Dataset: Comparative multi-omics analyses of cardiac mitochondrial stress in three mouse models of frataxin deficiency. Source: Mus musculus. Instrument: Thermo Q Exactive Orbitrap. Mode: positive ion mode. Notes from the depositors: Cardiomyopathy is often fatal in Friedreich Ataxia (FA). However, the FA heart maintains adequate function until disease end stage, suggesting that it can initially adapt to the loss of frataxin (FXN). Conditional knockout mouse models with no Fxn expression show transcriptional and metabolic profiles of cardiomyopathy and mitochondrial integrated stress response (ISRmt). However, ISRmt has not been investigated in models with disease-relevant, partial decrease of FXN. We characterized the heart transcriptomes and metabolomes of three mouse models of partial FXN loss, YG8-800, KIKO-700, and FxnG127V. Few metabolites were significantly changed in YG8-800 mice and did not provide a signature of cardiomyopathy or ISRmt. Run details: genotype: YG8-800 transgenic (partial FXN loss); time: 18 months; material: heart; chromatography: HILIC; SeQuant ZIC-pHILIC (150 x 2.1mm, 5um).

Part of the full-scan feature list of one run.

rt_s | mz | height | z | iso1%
692 | 130.050 | 5.3e7 | 1 | 4
692 | 149.057 | 1.6e6 | - | -
692 | 81.045 | 1.0e6 | - | -
692 | 131.034 | 6.0e5 | - | -
693 | 148.060 | 4.2e8 | 1 | 6
693 | 212.095 | 2.2e7 | 1 | 7
693 | 102.055 | 7.0e6 | 1 | 4
693 | 84.044 | 5.1e6 | 1 | 4
693 | 171.076 | 4.5e6 | 1 | 8
693 | 171.149 | 1.1e6 | - | -
693 | 295.113 | 1.0e6 | 1 | 10
693 | 192.024 | 5.5e5 | - | -
693 | 332.094 | 4.9e5 | - | -
694 | 288.074 | 4.3e6 | 1 | 11
694 | 435.127 | 2.1e6 | 1 | 12
694 | 310.056 | 1.3e6 | 1 | 12
694 | 310.113 | 1.2e6 | 1 | 11
694 | 270.064 | 7.9e5 | - | -
694 | 347.228 | 4.6e5 | 1 | 21
696 | 194.084 | 6.9e5 | 1 | 17
697 | 137.071 | 1.5e6 | - | -
697 | 293.084 | 5.3e5 | 1 | 12
699 | 231.097 | 2.3e6 | 1 | 11
699 | 171.113 | 1.4e6 | 1 | 10
700 | 162.076 | 1.8e6 | 1 | 7
700 | 206.152 | 9.1e5 | 2 | 23
700 | 768.121 | 7.7e5 | 1 | 29
702 | 489.114 | 1.3e6 | 1 | 17
704 | 114.091 | 9.8e5 | - | -
704 | 178.008 | 5.0e5 | 1 | 5
705 | 134.045 | 1.1e7 | 1 | 5
705 | 88.039 | 8.9e5 | 1 | 4
705 | 116.034 | 8.3e5 | 1 | 4
712 | 156.077 | 2.0e6 | - | -
713 | 233.149 | 1.2e6 | 1 | 10
713 | 234.077 | 9.9e5 | 1 | 7
713 | 249.063 | 6.5e5 | 1 | 9
713 | 275.052 | 5.4e5 | 1 | 9
714 | 104.070 | 1.4e6 | - | -
715 | 219.134 | 6.9e5 | 1 | 9
721 | 310.113 | 1.9e6 | 1 | 11
721 | 292.102 | 4.9e5 | 1 | 11
722 | 384.114 | 6.8e5 | 1 | 15
723 | 202.071 | 8.2e5 | 1 | 8
724 | 142.026 | 4.7e6 | 1 | 2
724 | 314.039 | 6.6e5 | 1 | 7
724 | 276.118 | 4.4e5 | 1 | 10
726 | 173.021 | 9.4e6 | 1 | 3
726 | 195.003 | 1.4e6 | 1 | 5
726 | 140.011 | 1.4e6 | 1 | 2
726 | 345.034 | 1.1e6 | 1 | 6
726 | 98.984 | 9.2e5 | - | -
726 | 190.047 | 6.9e5 | - | -
727 | 220.081 | 5.1e5 | 1 | 8
729 | 560.078 | 7.1e5 | 1 | 16
737 | 212.043 | 3.0e7 | 1 | 4
737 | 423.078 | 1.5e6 | 1 | 9
737 | 423.130 | 1.2e6 | 1 | 12
738 | 212.095 | 2.1e7 | 1 | 8
738 | 639.071 | 1.5e6 | 1 | 16
738 | 171.149 | 1.0e6 | - | -
738 | 325.042 | 8.9e5 | 1 | 10
739 | 147.076 | 1.6e6 | - | -
739 | 133.080 | 1.4e6 | 1 | 8
739 | 305.046 | 8.6e5 | 1 | 9
739 | 258.110 | 5.6e5 | - | -
741 | 428.036 | 4.2e7 | 1 | 11
741 | 175.144 | 1.0e6 | - | -
742 | 855.065 | 1.6e6 | 1 | 24
743 | 245.042 | 5.4e5 | 1 | 7
744 | 241.048 | 6.3e5 | 1 | 6
745 | 83.060 | 2.8e6 | - | -
747 | 175.144 | 1.9e6 | 1 | 8
747 | 447.067 | 1.1e6 | 1 | 12
747 | 450.018 | 9.6e5 | 1 | 11
747 | 608.088 | 6.6e5 | 1 | 23
749 | 83.060 | 2.3e6 | - | -
749 | 242.642 | 8.0e5 | 2 | 23
749 | 205.118 | 7.0e5 | 1 | 9
750 | 112.087 | 6.6e5 | - | -
754 | 136.062 | 8.3e6 | 1 | 6
754 | 247.093 | 4.3e6 | 1 | 11
755 | 171.149 | 9.9e5 | - | -
755 | 186.076 | 4.8e5 | 1 | 9
757 | 204.086 | 1.6e6 | 1 | 8
757 | 349.054 | 1.3e6 | 1 | 10
757 | 137.046 | 6.1e5 | 1 | 6
759 | 324.058 | 8.7e5 | 1 | 10
763 | 192.032 | 1.1e6 | 1 | 7
763 | 416.860 | 5.8e5 | 1 | 5
763 | 278.063 | 4.7e5 | 1 | 6
768 | 83.060 | 1.9e6 | - | -
768 | 203.150 | 1.4e6 | 1 | 8
768 | 171.149 | 1.0e6 | - | -
773 | 243.026 | 9.0e5 | 1 | 8
773 | 283.018 | 7.5e5 | 1 | 7
774 | 261.036 | 1.1e6 | 1 | 7
795 | 132.076 | 1.3e8 | 1 | 4
795 | 162.112 | 2.9e7 | 1 | 7
795 | 126.022 | 2.8e7 | - | -
